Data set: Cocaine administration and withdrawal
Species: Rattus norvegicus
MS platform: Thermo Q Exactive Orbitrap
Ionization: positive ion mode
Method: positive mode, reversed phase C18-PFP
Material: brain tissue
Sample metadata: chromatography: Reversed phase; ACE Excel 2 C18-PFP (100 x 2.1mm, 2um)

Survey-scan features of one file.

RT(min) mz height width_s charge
1.63 183.1 1.8e5 2 -
1.63 162.1 1.5e5 2 -
1.66 198.1 2.5e5 2 1
1.66 285.1 1.6e5 2 1
1.70 133.2 1.5e5 2 -
1.71 209.1 8.1e6 2 1
1.71 416.8 1.9e5 1 1
1.72 298.0 1.8e5 2 1
1.78 96.1 2.1e5 9 -
1.78 290.1 1.4e5 2 1
1.83 174.2 1.8e7 2 1
1.83 173.4 1.6e6 3 -
1.83 347.0 4.4e5 2 1
1.83 360.1 2.0e5 2 1
1.83 346.3 1.7e5 2 -
1.84 247.1 1.5e5 2 1
1.85 338.9 3.6e5 2 1
1.86 166.1 4.1e7 2 1
1.86 330.9 1.9e6 2 1
1.86 120.2 1.6e5 2 -
1.87 362.6 3.1e5 2 1
1.87 198.1 3.1e6 2 1
1.90 328.1 2.3e6 3 1
1.90 360.1 2.3e5 2 1
1.91 455.5 1.8e5 2 -
1.94 196.0 3.9e5 2 -
1.94 520.0 3.0e5 2 1
2.00 220.2 4.1e6 2 1
2.00 438.7 2.9e5 2 1
2.00 460.9 1.5e5 2 1
2.01 384.1 1.0e6 2 1
2.01 96.0 2.1e5 7 -
2.02 630.7 1.6e5 3 1
2.03 358.0 1.7e6 2 1
2.03 374.9 7.4e5 2 1
2.03 714.9 3.8e5 2 1
2.03 473.3 2.6e5 2 -
2.03 357.5 2.5e5 3 -
2.03 316.3 1.7e5 2 1
2.03 386.1 1.3e5 2 1
2.04 342.0 1.7e5 2 1
2.05 189.1 1.7e5 2 1
2.06 418.0 2.0e5 3 -
2.08 439.0 3.5e5 2 -
2.11 469.4 7.8e5 2 -
2.11 625.3 4.0e5 2 1
2.11 375.8 2.1e5 3 1
2.11 357.9 2.1e5 2 1
2.11 162.1 1.9e5 2 -
2.13 316.1 3.0e5 2 1
2.16 367.1 6.7e5 2 1
2.17 210.1 1.4e7 2 1
2.17 419.0 5.3e5 1 1
2.17 418.4 2.6e5 2 -
2.18 95.7 1.4e5 5 -
2.18 404.9 1.4e5 2 -
2.19 414.0 6.2e5 2 1
2.19 196.1 3.5e5 3 -
2.19 399.9 1.8e5 2 1
2.19 413.2 1.4e5 2 -
2.20 205.1 3.1e7 2 1
2.20 408.9 1.9e6 2 1
2.20 408.3 2.7e5 2 -
2.20 188.2 2.0e5 2 1
2.20 816.5 1.4e5 2 -
2.20 430.9 1.4e5 2 1
2.21 471.8 3.2e5 2 -
2.21 288.2 1.8e5 2 1
2.21 223.1 1.4e5 2 -
2.22 256.1 2.4e5 2 1
2.26 464.9 5.1e5 2 -
2.27 316.2 1.4e5 2 1
2.28 459.6 2.4e5 3 -
2.28 96.1 1.9e5 7 -
2.29 612.3 1.6e5 3 1
2.32 508.0 1.3e5 3 1
2.33 130.2 2.6e6 2 1
2.34 225.9 1.5e5 2 -
2.37 146.2 2.6e5 2 1
2.42 626.1 1.5e5 2 1
2.43 114.2 4.0e5 2 1
2.44 300.1 3.8e5 2 1
2.44 237.1 1.4e5 2 1
2.44 261.2 1.3e5 2 -
2.45 596.2 1.7e5 3 1
2.46 440.2 2.6e5 2 1
2.46 571.3 1.5e5 4 -
2.47 227.2 3.9e5 18 1
2.48 435.9 2.6e5 2 -
2.49 469.6 8.4e5 2 -
2.49 703.6 4.0e5 2 1
2.50 197.0 6.6e5 2 -
2.50 198.1 2.3e5 2 -
2.52 416.1 1.1e6 3 1
2.52 187.0 6.1e5 2 1
2.52 360.0 2.2e5 2 1
2.52 364.1 1.4e5 2 -
2.53 169.2 7.2e6 2 -
2.53 186.1 2.2e6 3 -
2.53 170.2 1.8e6 2 1
